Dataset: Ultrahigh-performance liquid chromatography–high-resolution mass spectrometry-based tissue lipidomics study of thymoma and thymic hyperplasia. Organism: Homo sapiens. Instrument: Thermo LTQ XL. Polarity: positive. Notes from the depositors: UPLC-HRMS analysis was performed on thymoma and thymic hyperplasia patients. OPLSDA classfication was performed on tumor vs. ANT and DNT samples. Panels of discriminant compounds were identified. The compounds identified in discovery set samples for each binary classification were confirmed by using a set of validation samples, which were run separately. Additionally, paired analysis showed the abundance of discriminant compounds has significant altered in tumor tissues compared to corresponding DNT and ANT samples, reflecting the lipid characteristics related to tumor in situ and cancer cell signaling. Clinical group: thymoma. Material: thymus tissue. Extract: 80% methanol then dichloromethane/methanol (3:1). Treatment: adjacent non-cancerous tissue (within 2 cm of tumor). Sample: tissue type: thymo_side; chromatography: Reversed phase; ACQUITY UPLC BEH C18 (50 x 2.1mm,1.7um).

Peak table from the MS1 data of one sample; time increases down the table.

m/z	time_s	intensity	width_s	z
858.752	973	1.3e4	10	1
198.706	973	4.9e3	6	-
832.737	974	3.9e4	9	1
804.705	974	3.6e4	13	1
894.807	974	8.0e3	11	-
948.853	974	5.9e3	9	1
923.843	974	4.3e3	13	1
698.664	974	4.2e3	17	-
856.736	975	3.0e4	8	1
884.768	975	1.8e4	7	1
171.185	975	5.2e3	35	-
974.814	976	2.7e4	5	1
882.751	976	1.7e4	7	1
910.782	976	1.2e4	6	1
771.645	976	8.1e3	7	1
105.424	977	5.0e3	5	-
925.721	977	4.9e3	7	1
116.081	977	3.3e3	18	-
102.309	979	1.4e4	6	-
102.421	979	4.6e3	4	-
823.676	980	2.1e4	6	1
797.661	980	1.3e4	6	1
839.650	980	7.5e3	6	1
813.635	980	3.6e3	7	-
814.637	980	3.1e3	5	-
224.956	981	3.5e3	69	-
876.802	981	3.0e3	10	-
849.691	982	2.3e4	8	1
865.666	982	1.0e4	8	1
196.834	982	9.2e3	4	-
818.695	983	5.8e3	5	-
211.187	983	3.9e3	7	-
746.843	983	3.6e3	6	-
123.091	983	3.5e3	20	-
794.707	984	1.9e4	8	-
846.707	984	5.2e3	6	-
1069.345	985	5.4e4	7	1
1068.345	985	4.4e4	7	-
870.725	985	2.9e4	5	1
896.814	985	2.8e4	9	1
870.796	985	2.5e4	10	1
896.718	985	2.1e4	8	-
1096.374	985	1.3e4	8	1
924.846	985	9.9e3	9	-
897.832	985	8.8e3	9	1
121.119	985	6.8e3	9	-
218.138	985	5.1e3	64	-
901.721	986	4.4e4	9	1
897.730	986	2.1e4	6	1
917.695	986	1.8e4	10	1
196.831	986	1.6e4	10	-
902.793	986	1.0e4	8	-
871.671	986	8.5e3	6	-
217.691	986	8.3e3	8	2
912.782	986	6.4e3	6	-
429.236	986	6.1e3	9	-
618.099	986	5.3e3	10	-
128.070	986	4.3e3	15	-
196.911	986	3.4e3	14	-
871.789	986	1.8e4	7	1
102.980	986	1.8e4	7	-
100.089	986	1.1e4	7	-
897.709	986	9.5e3	6	1
224.195	986	9.1e3	8	-
138.054	986	8.9e3	45	-
897.857	986	8.4e3	4	-
794.837	986	6.1e3	18	-
224.446	986	5.5e3	7	-
224.698	986	4.8e3	10	-
217.942	986	4.8e3	8	-
724.678	986	4.0e3	22	-
196.750	986	3.7e3	17	-
231.203	986	3.4e3	8	-
194.117	986	3.3e3	17	-
803.766	986	3.0e3	10	-
937.802	986	3.0e3	12	-
875.707	987	3.6e4	10	1
898.819	987	1.9e4	9	-
891.680	987	1.5e4	11	1
928.810	987	9.5e3	7	-
980.859	987	6.7e3	6	-
965.776	987	4.9e3	12	-
182.165	987	4.4e3	11	-
724.715	987	4.3e3	20	-
706.704	987	4.1e3	15	-
852.763	987	3.8e3	40	-
315.358	987	3.6e3	9	-
973.799	987	3.4e3	6	-
712.679	987	2.9e3	11	-
974.812	988	2.2e4	8	1
953.832	988	1.4e4	10	1
914.777	988	6.2e3	10	1
940.793	988	4.6e3	10	1
908.766	988	4.5e3	16	-
889.767	988	3.7e3	8	-
748.717	988	3.5e3	23	-
754.689	989	4.3e4	14	1
198.704	989	6.2e3	7	-
244.190	989	3.2e3	31	-
275.277	989	3.2e3	6	-
